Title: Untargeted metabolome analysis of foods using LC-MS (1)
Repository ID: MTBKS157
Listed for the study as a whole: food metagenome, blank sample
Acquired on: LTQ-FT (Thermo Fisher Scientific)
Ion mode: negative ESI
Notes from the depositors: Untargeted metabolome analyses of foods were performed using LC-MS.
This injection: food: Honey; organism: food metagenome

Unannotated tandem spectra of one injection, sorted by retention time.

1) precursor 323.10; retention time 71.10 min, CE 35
mass=100.99;height=26
mass=112.97;height=35
mass=118.92;height=9
mass=124.97;height=8
mass=130.85;height=7
mass=142.99;height=26
mass=160.92;height=100
mass=166.98;height=4
mass=179.02;height=14
mass=202.99;height=13
mass=215.08;height=4
mass=221.09;height=22
mass=233.04;height=90
mass=235.09;height=9
mass=245.15;height=5
mass=277.14;height=4
mass=279.00;height=7
mass=305.14;height=60

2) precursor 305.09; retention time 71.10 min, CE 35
mass=100.99;height=5
mass=112.92;height=11
mass=124.93;height=8
mass=127.04;height=6
mass=142.92;height=27
mass=154.93;height=4
mass=161.08;height=17
mass=196.93;height=3
mass=215.00;height=8
mass=232.91;height=5
mass=242.33;height=3
mass=245.21;height=6
mass=259.14;height=7
mass=260.95;height=8
mass=275.01;height=11
mass=277.16;height=8
mass=286.26;height=100
mass=287.26;height=51

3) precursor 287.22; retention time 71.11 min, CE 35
mass=125.02;height=5
mass=143.01;height=2
mass=161.07;height=2
mass=179.00;height=2
mass=197.19;height=6
mass=225.20;height=8
mass=227.17;height=3
mass=241.21;height=7
mass=242.93;height=4
mass=251.26;height=6
mass=265.30;height=4
mass=267.25;height=12
mass=269.23;height=100
mass=271.23;height=3

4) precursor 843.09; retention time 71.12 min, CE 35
mass=284.97;height=26
mass=382.05;height=11
mass=477.60;height=18
mass=501.11;height=32
mass=641.14;height=22
mass=680.54;height=31
mass=725.07;height=52
mass=782.63;height=8
mass=799.62;height=62
mass=807.49;height=20
mass=811.11;height=32
mass=812.95;height=100

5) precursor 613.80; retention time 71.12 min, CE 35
mass=252.30;height=88
mass=355.29;height=42
mass=427.14;height=36
mass=447.36;height=47
mass=464.78;height=24
mass=468.58;height=41
mass=478.54;height=43
mass=499.14;height=70
mass=517.68;height=40
mass=567.36;height=66
mass=568.02;height=65
mass=569.54;height=32
mass=590.13;height=34
mass=593.23;height=48
mass=594.52;height=48
mass=595.52;height=100
mass=596.48;height=28
mass=597.45;height=29

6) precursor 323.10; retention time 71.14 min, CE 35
mass=100.96;height=20
mass=112.90;height=24
mass=118.88;height=6
mass=124.97;height=8
mass=130.78;height=6
mass=143.05;height=28
mass=161.00;height=100
mass=167.08;height=5
mass=178.98;height=21
mass=203.09;height=15
mass=221.01;height=27
mass=233.08;height=77
mass=235.12;height=6
mass=263.10;height=7
mass=275.13;height=11
mass=287.19;height=5
mass=293.12;height=7
mass=305.10;height=54

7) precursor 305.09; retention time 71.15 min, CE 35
mass=96.76;height=3
mass=112.99;height=12
mass=125.01;height=6
mass=126.91;height=9
mass=142.88;height=20
mass=157.27;height=3
mass=161.03;height=10
mass=167.03;height=4
mass=178.85;height=7
mass=185.14;height=3
mass=215.01;height=9
mass=227.17;height=5
mass=260.56;height=4
mass=263.06;height=3
mass=275.17;height=9
mass=286.20;height=100
mass=287.29;height=46
mass=288.32;height=10

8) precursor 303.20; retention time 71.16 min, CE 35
mass=285.18;height=100

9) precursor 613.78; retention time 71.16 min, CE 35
mass=201.96;height=25
mass=270.22;height=27
mass=325.32;height=49
mass=327.27;height=77
mass=328.20;height=45
mass=370.33;height=23
mass=413.97;height=55
mass=441.16;height=29
mass=450.30;height=50
mass=524.00;height=59
mass=531.04;height=30
mass=555.34;height=67
mass=567.28;height=100
mass=570.69;height=48
mass=582.19;height=31
mass=595.75;height=76
mass=596.41;height=25
mass=598.28;height=38

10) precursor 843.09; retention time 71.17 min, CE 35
mass=323.84;height=27
mass=730.52;height=62
mass=767.89;height=84
mass=771.36;height=22
mass=784.20;height=56
mass=825.13;height=100
mass=835.57;height=47

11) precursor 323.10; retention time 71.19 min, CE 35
mass=101.00;height=19
mass=112.94;height=28
mass=118.84;height=6
mass=125.08;height=6
mass=130.98;height=7
mass=142.88;height=26
mass=161.00;height=100
mass=178.92;height=17
mass=203.06;height=15
mass=221.08;height=16
mass=233.03;height=75
mass=235.04;height=11
mass=261.29;height=5
mass=263.17;height=8
mass=275.16;height=6
mass=279.20;height=5
mass=293.14;height=6
mass=305.16;height=50

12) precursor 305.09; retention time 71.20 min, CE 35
mass=112.92;height=3
mass=125.03;height=10
mass=126.97;height=4
mass=142.88;height=33
mass=153.09;height=3
mass=160.97;height=16
mass=178.99;height=3
mass=197.01;height=3
mass=215.09;height=7
mass=217.01;height=3
mass=231.05;height=3
mass=245.06;height=4
mass=261.16;height=4
mass=275.00;height=4
mass=277.02;height=5
mass=286.25;height=100
mass=287.24;height=48
mass=288.43;height=5

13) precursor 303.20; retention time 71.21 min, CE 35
mass=285.21;height=100
mass=287.24;height=2

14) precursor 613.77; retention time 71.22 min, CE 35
mass=323.52;height=27
mass=334.38;height=25
mass=371.38;height=20
mass=385.34;height=23
mass=387.26;height=34
mass=401.42;height=20
mass=467.09;height=73
mass=495.60;height=43
mass=525.55;height=36
mass=537.95;height=20
mass=541.19;height=24
mass=544.86;height=50
mass=553.16;height=35
mass=567.20;height=79
mass=568.30;height=53
mass=569.44;height=57
mass=575.17;height=52
mass=595.51;height=100

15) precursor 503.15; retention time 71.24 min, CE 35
mass=160.86;height=13
mass=178.96;height=20
mass=221.22;height=25
mass=262.87;height=10
mass=323.23;height=32
mass=341.17;height=20
mass=375.42;height=20
mass=393.44;height=9
mass=435.28;height=14
mass=441.50;height=20
mass=454.08;height=10
mass=457.06;height=20
mass=460.26;height=13
mass=467.37;height=14
mass=475.41;height=10
mass=484.25;height=14
mass=485.36;height=100
mass=494.61;height=16

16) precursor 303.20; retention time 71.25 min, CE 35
mass=285.19;height=100

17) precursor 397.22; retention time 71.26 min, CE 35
mass=235.16;height=3
mass=289.59;height=3
mass=291.18;height=3
mass=299.06;height=2
mass=309.39;height=23
mass=323.19;height=48
mass=325.45;height=8
mass=335.21;height=100
mass=336.02;height=3
mass=350.58;height=10
mass=351.28;height=31
mass=353.26;height=50
mass=355.56;height=2
mass=369.14;height=8
mass=379.10;height=7

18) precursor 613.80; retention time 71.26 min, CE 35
mass=283.08;height=21
mass=289.22;height=28
mass=394.49;height=21
mass=456.03;height=37
mass=469.44;height=17
mass=494.41;height=30
mass=503.40;height=65
mass=505.58;height=33
mass=542.13;height=37
mass=552.45;height=20
mass=555.53;height=27
mass=567.23;height=100
mass=568.18;height=36
mass=569.20;height=18
mass=578.16;height=20
mass=595.31;height=52
mass=596.15;height=66
mass=599.06;height=37

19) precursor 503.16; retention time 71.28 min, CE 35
mass=160.88;height=11
mass=178.96;height=22
mass=221.12;height=13
mass=281.03;height=15
mass=323.05;height=100
mass=341.18;height=40
mass=355.39;height=11
mass=366.99;height=14
mass=383.41;height=16
mass=412.36;height=10
mass=425.23;height=10
mass=435.51;height=15
mass=437.50;height=17
mass=441.51;height=22
mass=457.17;height=35
mass=459.44;height=18
mass=467.23;height=12
mass=485.34;height=73

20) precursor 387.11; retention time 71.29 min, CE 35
mass=179.17;height=3
mass=203.15;height=3
mass=255.17;height=3
mass=262.58;height=4
mass=283.37;height=3
mass=313.29;height=8
mass=323.04;height=7
mass=325.28;height=3
mass=341.06;height=100
mass=342.75;height=9
mass=343.49;height=11
mass=351.09;height=4
mass=359.02;height=3
mass=364.46;height=3
mass=367.98;height=7
mass=369.21;height=45
mass=370.07;height=3
mass=371.39;height=4

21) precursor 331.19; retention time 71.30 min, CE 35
mass=177.14;height=11
mass=178.11;height=4
mass=215.17;height=8
mass=235.06;height=4
mass=267.14;height=3
mass=269.28;height=12
mass=273.12;height=3
mass=277.36;height=3
mass=283.26;height=2
mass=285.07;height=8
mass=287.16;height=3
mass=295.28;height=5
mass=311.26;height=4
mass=313.24;height=100
mass=315.47;height=3

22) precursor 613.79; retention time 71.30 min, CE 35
mass=187.11;height=30
mass=191.37;height=23
mass=254.16;height=24
mass=271.00;height=28
mass=347.39;height=21
mass=428.48;height=33
mass=449.42;height=50
mass=460.21;height=27
mass=538.93;height=22
mass=541.98;height=29
mass=550.84;height=44
mass=552.51;height=19
mass=553.12;height=17
mass=567.12;height=51
mass=569.01;height=100
mass=587.42;height=31
mass=595.07;height=34
mass=596.13;height=47

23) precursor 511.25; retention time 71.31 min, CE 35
mass=255.05;height=5
mass=269.40;height=7
mass=296.05;height=4
mass=328.98;height=3
mass=331.39;height=100
mass=351.35;height=3
mass=398.97;height=8
mass=425.05;height=4
mass=442.97;height=2
mass=463.18;height=5
mass=465.07;height=16
mass=466.59;height=10
mass=475.39;height=2
mass=484.69;height=9
mass=493.34;height=20
mass=505.21;height=5

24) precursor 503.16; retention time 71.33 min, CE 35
mass=160.94;height=19
mass=178.94;height=23
mass=237.92;height=16
mass=262.87;height=19
mass=280.92;height=23
mass=323.21;height=100
mass=341.03;height=49
mass=391.25;height=14
mass=412.53;height=27
mass=441.27;height=53
mass=442.94;height=15
mass=457.05;height=53
mass=459.27;height=59
mass=465.30;height=15
mass=472.72;height=19
mass=483.28;height=14
mass=484.26;height=14
mass=485.31;height=42

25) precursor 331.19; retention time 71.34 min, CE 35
mass=177.04;height=12
mass=215.06;height=3
mass=234.91;height=3
mass=251.23;height=2
mass=269.17;height=12
mass=273.09;height=2
mass=283.11;height=2
mass=285.17;height=5
mass=287.20;height=4
mass=295.11;height=3
mass=299.03;height=2
mass=313.21;height=100

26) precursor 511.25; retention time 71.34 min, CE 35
mass=236.99;height=2
mass=246.23;height=2
mass=249.25;height=4
mass=331.32;height=100
mass=333.08;height=5
mass=348.92;height=6
mass=385.49;height=3
mass=423.04;height=8
mass=431.36;height=3
mass=448.39;height=3
mass=449.44;height=6
mass=465.41;height=9
mass=466.79;height=3
mass=479.09;height=2
mass=492.20;height=8
mass=493.04;height=13
mass=494.26;height=4

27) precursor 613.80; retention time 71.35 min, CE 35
mass=203.04;height=32
mass=327.51;height=27
mass=339.41;height=27
mass=452.25;height=36
mass=479.55;height=35
mass=523.24;height=50
mass=525.53;height=84
mass=540.40;height=27
mass=550.29;height=72
mass=552.37;height=62
mass=566.91;height=34
mass=567.55;height=46
mass=569.67;height=74
mass=579.22;height=27
mass=582.25;height=56
mass=585.58;height=37
mass=595.31;height=54
mass=596.24;height=100

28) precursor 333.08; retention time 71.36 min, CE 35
mass=125.08;height=13
mass=151.96;height=7
mass=171.06;height=5
mass=177.05;height=8
mass=197.24;height=8
mass=208.77;height=5
mass=255.24;height=7
mass=261.04;height=7
mass=265.20;height=5
mass=269.35;height=9
mass=270.40;height=20
mass=271.27;height=13
mass=272.92;height=6
mass=287.06;height=100
mass=289.16;height=19
mass=305.31;height=5
mass=314.31;height=71
mass=315.33;height=83

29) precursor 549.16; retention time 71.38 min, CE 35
mass=211.25;height=10
mass=368.25;height=6
mass=369.33;height=5
mass=391.13;height=4
mass=461.30;height=4
mass=473.55;height=2
mass=503.24;height=100
mass=505.20;height=7
mass=513.14;height=4
mass=520.61;height=4
mass=521.30;height=2
mass=527.88;height=3
mass=531.07;height=4
mass=531.95;height=2

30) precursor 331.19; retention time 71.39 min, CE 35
mass=177.15;height=13
mass=234.91;height=3
mass=269.24;height=13
mass=283.34;height=3
mass=285.20;height=5
mass=287.09;height=5
mass=299.25;height=4
mass=313.29;height=100
mass=315.28;height=2

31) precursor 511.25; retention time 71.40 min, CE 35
mass=331.29;height=100
mass=348.30;height=4
mass=376.30;height=3
mass=411.91;height=3
mass=421.01;height=2
mass=427.00;height=5
mass=437.09;height=2
mass=449.44;height=4
mass=465.38;height=4
mass=467.21;height=13
mass=483.21;height=9
mass=493.47;height=8

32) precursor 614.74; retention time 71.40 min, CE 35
mass=331.50;height=22
mass=355.32;height=17
mass=374.33;height=14
mass=392.94;height=20
mass=444.13;height=20
mass=470.40;height=12
mass=496.31;height=13
mass=539.17;height=21
mass=555.10;height=82
mass=559.48;height=36
mass=565.97;height=15
mass=568.33;height=100
mass=570.10;height=67
mass=571.16;height=41
mass=578.11;height=13
mass=586.94;height=17
mass=595.46;height=21
mass=596.47;height=23

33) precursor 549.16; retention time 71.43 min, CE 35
mass=341.18;height=4
mass=368.09;height=3
mass=395.20;height=3
mass=396.94;height=3
mass=407.55;height=3
mass=453.24;height=2
mass=489.12;height=2
mass=490.31;height=3
mass=500.88;height=5
mass=503.20;height=100
mass=506.18;height=3
mass=521.86;height=3
mass=531.16;height=4
mass=531.83;height=6

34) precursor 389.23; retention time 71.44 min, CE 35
mass=185.16;height=14
mass=219.20;height=8
mass=259.23;height=11
mass=261.12;height=11
mass=275.08;height=9
mass=289.30;height=15
mass=297.35;height=8
mass=303.04;height=17
mass=311.19;height=11
mass=315.25;height=15
mass=341.85;height=11
mass=343.17;height=34
mass=345.05;height=17
mass=346.22;height=9
mass=353.24;height=29
mass=371.17;height=100
mass=372.04;height=22
mass=373.19;height=9

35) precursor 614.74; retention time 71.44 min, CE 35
mass=271.26;height=16
mass=294.07;height=36
mass=353.22;height=33
mass=431.56;height=26
mass=440.36;height=26
mass=517.46;height=50
mass=522.56;height=17
mass=541.43;height=34
mass=551.31;height=17
mass=552.37;height=26
mass=555.95;height=42
mass=568.33;height=100
mass=569.09;height=26
mass=570.13;height=57
mass=571.24;height=45
mass=578.75;height=36
mass=593.14;height=20
mass=596.31;height=85

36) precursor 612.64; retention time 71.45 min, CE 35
mass=269.08;height=16
mass=410.22;height=23
mass=429.00;height=13
mass=458.24;height=28
mass=493.78;height=20
mass=517.41;height=16
mass=523.42;height=69
mass=526.35;height=39
mass=548.71;height=37
mass=550.30;height=20
mass=564.74;height=15
mass=565.92;height=76
mass=569.03;height=37
mass=574.28;height=28
mass=576.79;height=28
mass=577.51;height=15
mass=592.28;height=43
mass=594.92;height=100

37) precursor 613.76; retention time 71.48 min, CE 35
mass=257.05;height=39
mass=289.31;height=60
mass=297.93;height=27
mass=337.15;height=37
mass=341.24;height=33
mass=351.86;height=31
mass=467.43;height=37
mass=517.35;height=43
mass=522.35;height=43
mass=523.04;height=33
mass=525.09;height=51
mass=550.30;height=80
mass=565.22;height=48
mass=567.18;height=60
mass=569.57;height=100
mass=570.25;height=35
mass=595.44;height=79
mass=596.33;height=71

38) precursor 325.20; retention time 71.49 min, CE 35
mass=163.06;height=2
mass=183.06;height=30
mass=184.04;height=4
mass=197.08;height=2
mass=225.11;height=3
mass=239.11;height=2
mass=263.19;height=59
mass=279.22;height=37
mass=281.20;height=10
mass=289.17;height=14
mass=307.18;height=100
mass=309.53;height=3
mass=325.30;height=9

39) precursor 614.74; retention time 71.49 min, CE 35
mass=265.12;height=14
mass=275.27;height=28
mass=283.06;height=31
mass=396.29;height=17
mass=450.74;height=16
mass=466.34;height=40
mass=493.35;height=16
mass=500.10;height=17
mass=503.26;height=51
mass=511.16;height=31
mass=525.42;height=20
mass=539.46;height=26
mass=546.57;height=41
mass=568.36;height=15
mass=570.32;height=28
mass=574.69;height=35
mass=596.67;height=100
mass=604.99;height=33

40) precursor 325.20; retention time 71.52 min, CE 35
mass=170.05;height=2
mass=183.01;height=33
mass=197.09;height=3
mass=210.89;height=2
mass=225.21;height=6
mass=235.21;height=5
mass=245.31;height=3
mass=261.32;height=3
mass=263.17;height=62
mass=267.11;height=2
mass=279.31;height=30
mass=281.25;height=5
mass=289.31;height=15
mass=307.28;height=100
mass=309.51;height=3
mass=325.33;height=11

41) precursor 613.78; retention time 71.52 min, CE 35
mass=227.30;height=30
mass=233.31;height=38
mass=245.08;height=29
mass=282.94;height=32
mass=349.50;height=100
mass=410.86;height=27
mass=435.28;height=37
mass=445.15;height=61
mass=464.92;height=26
mass=468.07;height=31
mass=473.44;height=28
mass=488.51;height=27
mass=524.42;height=40
mass=542.86;height=29
mass=551.47;height=38
mass=565.33;height=54
mass=595.05;height=53
mass=596.25;height=44

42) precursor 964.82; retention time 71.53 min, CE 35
mass=696.08;height=5
mass=756.56;height=16
mass=812.61;height=12
mass=907.02;height=7
mass=920.84;height=16
mass=928.45;height=100
mass=946.10;height=28

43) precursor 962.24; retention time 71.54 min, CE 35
mass=521.38;height=65
mass=620.15;height=34
mass=630.45;height=100
mass=749.38;height=17
mass=857.30;height=58
mass=896.02;height=56
mass=903.59;height=14
mass=917.79;height=78
mass=944.01;height=43

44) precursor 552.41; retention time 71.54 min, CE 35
mass=307.16;height=12
mass=330.09;height=16
mass=416.48;height=16
mass=419.44;height=31
mass=453.76;height=17
mass=478.72;height=14
mass=488.00;height=17
mass=490.36;height=15
mass=492.23;height=21
mass=506.23;height=100
mass=509.09;height=52
mass=509.76;height=16
mass=516.11;height=16
mass=520.64;height=92
mass=521.32;height=77
mass=533.17;height=39
mass=534.65;height=10
mass=535.40;height=38

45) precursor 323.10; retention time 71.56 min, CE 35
mass=100.88;height=20
mass=112.97;height=29
mass=124.92;height=10
mass=131.00;height=6
mass=143.01;height=17
mass=155.00;height=5
mass=161.01;height=100
mass=179.01;height=11
mass=203.20;height=10
mass=221.10;height=14
mass=233.13;height=58
mass=235.16;height=12
mass=244.88;height=3
mass=275.17;height=8
mass=276.94;height=5
mass=279.18;height=4
mass=287.28;height=4
mass=305.12;height=40

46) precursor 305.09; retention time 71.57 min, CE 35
mass=100.92;height=6
mass=112.97;height=5
mass=124.93;height=6
mass=127.09;height=5
mass=143.08;height=19
mass=153.00;height=3
mass=154.93;height=3
mass=161.04;height=9
mass=178.82;height=8
mass=196.75;height=6
mass=215.07;height=13
mass=239.31;height=3
mass=257.28;height=2
mass=260.87;height=4
mass=275.29;height=6
mass=277.11;height=3
mass=286.20;height=100
mass=287.11;height=32

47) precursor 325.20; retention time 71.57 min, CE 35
mass=137.09;height=4
mass=151.08;height=17
mass=163.09;height=2
mass=170.06;height=6
mass=183.08;height=26
mass=199.01;height=5
mass=221.18;height=4
mass=227.22;height=3
mass=235.28;height=16
mass=245.21;height=10
mass=261.03;height=9
mass=263.28;height=58
mass=279.21;height=50
mass=280.97;height=12
mass=283.56;height=10
mass=289.41;height=12
mass=307.33;height=100
mass=325.38;height=5

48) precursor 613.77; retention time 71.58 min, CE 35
mass=284.05;height=20
mass=289.30;height=34
mass=290.12;height=19
mass=299.22;height=25
mass=304.81;height=44
mass=358.19;height=19
mass=509.49;height=32
mass=521.17;height=28
mass=538.14;height=46
mass=549.95;height=28
mass=552.82;height=62
mass=554.22;height=26
mass=567.42;height=19
mass=568.58;height=49
mass=569.43;height=100
mass=586.40;height=37
mass=595.00;height=45
mass=596.02;height=48

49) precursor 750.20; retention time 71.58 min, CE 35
mass=307.93;height=21
mass=309.33;height=7
mass=350.50;height=48
mass=358.97;height=9
mass=407.09;height=11
mass=575.16;height=8
mass=587.69;height=16
mass=621.11;height=8
mass=703.44;height=67
mass=704.06;height=21
mass=715.14;height=6
mass=720.38;height=38
mass=726.92;height=100
mass=732.11;height=16
mass=740.89;height=36

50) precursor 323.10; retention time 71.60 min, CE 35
mass=100.95;height=27
mass=112.98;height=35
mass=119.01;height=6
mass=124.90;height=10
mass=130.95;height=5
mass=143.00;height=32
mass=160.92;height=100
mass=167.10;height=6
mass=179.01;height=23
mass=203.06;height=19
mass=215.04;height=10
mass=221.01;height=24
mass=232.99;height=99
mass=235.08;height=8
mass=275.05;height=8
mass=279.17;height=6
mass=293.12;height=8
mass=305.17;height=55

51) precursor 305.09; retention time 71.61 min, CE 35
mass=100.95;height=4
mass=112.87;height=6
mass=124.93;height=9
mass=126.79;height=7
mass=143.03;height=16
mass=161.03;height=10
mass=178.86;height=5
mass=185.09;height=4
mass=197.14;height=5
mass=215.07;height=7
mass=233.01;height=3
mass=260.95;height=7
mass=275.11;height=5
mass=277.26;height=5
mass=285.12;height=5
mass=286.24;height=100
mass=287.26;height=47
mass=288.29;height=4

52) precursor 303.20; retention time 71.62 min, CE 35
mass=285.21;height=100
mass=287.31;height=3

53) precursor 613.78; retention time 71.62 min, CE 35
mass=283.28;height=12
mass=297.16;height=22
mass=449.55;height=22
mass=452.25;height=12
mass=469.19;height=37
mass=523.07;height=28
mass=529.58;height=28
mass=545.33;height=50
mass=553.77;height=12
mass=561.82;height=47
mass=565.73;height=20
mass=567.18;height=100
mass=568.36;height=34
mass=577.41;height=30
mass=585.74;height=24
mass=589.98;height=23
mass=595.06;height=21
mass=596.38;height=35

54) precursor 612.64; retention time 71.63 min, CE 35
mass=271.04;height=14
mass=273.31;height=7
mass=297.19;height=16
mass=393.48;height=27
mass=415.24;height=14
mass=451.38;height=7
mass=499.33;height=13
mass=515.95;height=15
mass=522.13;height=6
mass=550.73;height=100
mass=560.80;height=7
mass=566.29;height=38
mass=567.41;height=24
mass=574.12;height=24
mass=580.38;height=17
mass=585.04;height=11
mass=594.02;height=13
mass=595.17;height=10

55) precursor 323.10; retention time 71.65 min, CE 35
mass=101.00;height=28
mass=112.93;height=27
mass=124.93;height=8
mass=130.90;height=10
mass=142.99;height=30
mass=160.91;height=100
mass=167.01;height=7
mass=178.94;height=21
mass=203.11;height=13
mass=215.06;height=6
mass=221.04;height=15
mass=233.02;height=79
mass=235.13;height=10
mass=275.05;height=9
mass=277.13;height=5
mass=279.24;height=9
mass=293.20;height=6
mass=305.13;height=56

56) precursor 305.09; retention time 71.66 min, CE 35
mass=96.85;height=5
mass=101.01;height=7
mass=112.97;height=5
mass=123.02;height=4
mass=125.05;height=8
mass=142.97;height=18
mass=160.98;height=7
mass=174.97;height=3
mass=187.11;height=5
mass=201.02;height=4
mass=215.06;height=7
mass=244.35;height=3
mass=245.12;height=5
mass=261.25;height=8
mass=275.15;height=8
mass=277.07;height=5
mass=286.23;height=100
mass=287.28;height=52

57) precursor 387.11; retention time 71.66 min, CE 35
mass=287.39;height=3
mass=303.25;height=3
mass=315.44;height=3
mass=324.36;height=2
mass=327.13;height=2
mass=329.40;height=3
mass=338.72;height=2
mass=341.08;height=100
mass=343.39;height=5
mass=344.16;height=4
mass=351.19;height=5
mass=358.54;height=2
mass=369.39;height=18
mass=377.69;height=7

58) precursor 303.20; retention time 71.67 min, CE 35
mass=285.21;height=100
mass=287.20;height=2

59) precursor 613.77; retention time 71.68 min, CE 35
mass=271.14;height=28
mass=345.26;height=53
mass=367.18;height=48
mass=408.26;height=24
mass=447.43;height=35
mass=456.14;height=24
mass=479.26;height=44
mass=514.75;height=39
mass=536.80;height=56
mass=546.26;height=26
mass=553.93;height=47
mass=558.05;height=28
mass=569.09;height=24
mass=569.79;height=100
mass=578.01;height=73
mass=593.48;height=100
mass=595.52;height=37
mass=604.11;height=35

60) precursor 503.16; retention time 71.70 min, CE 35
mass=160.98;height=25
mass=178.91;height=73
mass=221.15;height=13
mass=262.87;height=25
mass=323.11;height=100
mass=340.85;height=27
mass=359.60;height=9
mass=397.22;height=13
mass=409.23;height=8
mass=431.45;height=8
mass=441.48;height=7
mass=443.15;height=8
mass=457.24;height=27
mass=458.66;height=27
mass=459.50;height=17
mass=475.00;height=14
mass=479.71;height=6
mass=485.25;height=63

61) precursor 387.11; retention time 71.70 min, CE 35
mass=161.27;height=3
mass=179.08;height=12
mass=274.23;height=3
mass=289.33;height=5
mass=315.23;height=4
mass=319.15;height=9
mass=324.41;height=4
mass=332.59;height=5
mass=340.66;height=35
mass=341.26;height=100
mass=342.63;height=3
mass=343.24;height=3
mass=344.64;height=4
mass=351.30;height=6
mass=368.15;height=15
mass=369.25;height=37
mass=371.43;height=8
mass=378.06;height=3

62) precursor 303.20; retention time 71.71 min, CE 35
mass=285.27;height=100

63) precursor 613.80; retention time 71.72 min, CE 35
mass=271.44;height=46
mass=316.99;height=24
mass=366.87;height=76
mass=403.53;height=35
mass=421.23;height=15
mass=423.35;height=17
mass=451.72;height=29
mass=468.10;height=75
mass=499.17;height=66
mass=517.22;height=27
mass=523.09;height=36
mass=525.14;height=21
mass=539.93;height=45
mass=556.65;height=100
mass=567.50;height=64
mass=568.47;height=56
mass=569.25;height=26
mass=595.12;height=73

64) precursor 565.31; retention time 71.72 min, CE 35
mass=191.09;height=17
mass=217.11;height=21
mass=234.73;height=7
mass=380.93;height=12
mass=421.43;height=18
mass=444.89;height=8
mass=462.97;height=20
mass=469.37;height=24
mass=472.77;height=11
mass=496.98;height=28
mass=517.98;height=17
mass=519.30;height=33
mass=521.35;height=28
mass=522.48;height=26
mass=527.56;height=13
mass=535.05;height=14
mass=545.43;height=10
mass=547.20;height=100

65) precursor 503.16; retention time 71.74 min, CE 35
mass=161.14;height=39
mass=179.09;height=45
mass=220.97;height=17
mass=263.00;height=15
mass=311.10;height=16
mass=323.22;height=100
mass=341.15;height=46
mass=383.45;height=16
mass=390.53;height=12
mass=412.87;height=14
mass=413.49;height=12
mass=441.84;height=18
mass=445.69;height=11
mass=457.07;height=25
mass=458.70;height=17
mass=459.72;height=14
mass=485.46;height=26
mass=489.23;height=10

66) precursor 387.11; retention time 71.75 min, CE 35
mass=179.15;height=4
mass=245.11;height=3
mass=255.24;height=5
mass=257.43;height=2
mass=259.18;height=3
mass=263.15;height=4
mass=287.08;height=3
mass=303.14;height=3
mass=316.38;height=3
mass=322.95;height=7
mass=324.36;height=3
mass=325.27;height=4
mass=327.42;height=5
mass=341.15;height=100
mass=343.14;height=2
mass=359.11;height=7
mass=368.25;height=6
mass=369.29;height=21

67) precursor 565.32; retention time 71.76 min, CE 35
mass=191.01;height=31
mass=216.80;height=21
mass=235.24;height=16
mass=283.11;height=34
mass=333.45;height=34
mass=371.41;height=28
mass=385.09;height=28
mass=437.59;height=21
mass=445.34;height=21
mass=469.45;height=100
mass=473.46;height=18
mass=474.96;height=28
mass=519.25;height=33
mass=521.36;height=20
mass=526.82;height=25
mass=529.70;height=33
mass=545.09;height=25
mass=547.39;height=93

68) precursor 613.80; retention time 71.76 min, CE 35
mass=313.79;height=32
mass=393.20;height=23
mass=417.16;height=17
mass=433.12;height=34
mass=446.28;height=26
mass=478.41;height=28
mass=507.49;height=32
mass=525.12;height=30
mass=526.48;height=33
mass=533.10;height=21
mass=554.47;height=18
mass=567.88;height=89
mass=569.04;height=100
mass=577.02;height=18
mass=578.07;height=25
mass=583.30;height=33
mass=595.09;height=31
mass=595.73;height=63

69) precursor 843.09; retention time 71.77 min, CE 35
mass=501.39;height=32
mass=513.32;height=28
mass=559.30;height=90
mass=727.53;height=32
mass=774.56;height=100
mass=796.25;height=66
mass=797.85;height=18
mass=808.61;height=60
mass=822.92;height=27
mass=824.19;height=29
mass=825.38;height=30
mass=827.13;height=27

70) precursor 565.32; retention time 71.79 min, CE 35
mass=191.32;height=25
mass=198.80;height=10
mass=234.97;height=14
mass=281.89;height=13
mass=284.89;height=20
mass=364.82;height=13
mass=379.18;height=15
mass=393.25;height=10
mass=403.41;height=25
mass=469.28;height=100
mass=477.39;height=45
mass=503.13;height=24
mass=506.90;height=16
mass=519.19;height=68
mass=521.14;height=30
mass=530.23;height=27
mass=546.08;height=19
mass=547.44;height=60

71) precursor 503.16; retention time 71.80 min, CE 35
mass=161.07;height=28
mass=178.98;height=28
mass=221.14;height=32
mass=262.91;height=10
mass=281.01;height=20
mass=323.15;height=100
mass=341.18;height=26
mass=383.37;height=10
mass=394.47;height=12
mass=399.04;height=12
mass=407.44;height=11
mass=412.89;height=12
mass=441.44;height=19
mass=457.42;height=13
mass=459.19;height=15
mass=472.43;height=9
mass=485.11;height=75
mass=487.08;height=9

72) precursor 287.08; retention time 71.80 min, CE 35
mass=96.97;height=5
mass=112.91;height=7
mass=124.97;height=43
mass=143.00;height=19
mass=153.03;height=6
mass=161.04;height=16
mass=166.95;height=8
mass=178.95;height=12
mass=197.17;height=15
mass=207.17;height=9
mass=227.30;height=49
mass=241.41;height=7
mass=243.14;height=21
mass=251.11;height=14
mass=258.08;height=5
mass=268.15;height=6
mass=269.17;height=100
mass=271.13;height=7

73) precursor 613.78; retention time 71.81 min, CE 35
mass=179.13;height=41
mass=280.26;height=19
mass=317.76;height=35
mass=325.41;height=17
mass=341.73;height=38
mass=356.76;height=16
mass=421.30;height=42
mass=441.54;height=54
mass=451.71;height=16
mass=524.31;height=35
mass=526.47;height=70
mass=533.26;height=17
mass=544.86;height=60
mass=553.35;height=36
mass=567.42;height=98
mass=577.26;height=63
mass=595.20;height=100
mass=596.34;height=29

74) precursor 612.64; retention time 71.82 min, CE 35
mass=271.13;height=14
mass=301.17;height=40
mass=322.39;height=15
mass=393.47;height=13
mass=413.14;height=29
mass=422.09;height=35
mass=466.28;height=31
mass=522.41;height=39
mass=523.07;height=21
mass=538.11;height=85
mass=544.19;height=19
mass=566.08;height=14
mass=566.89;height=16
mass=568.14;height=75
mass=574.12;height=61
mass=594.26;height=100
mass=595.17;height=54
mass=610.01;height=60
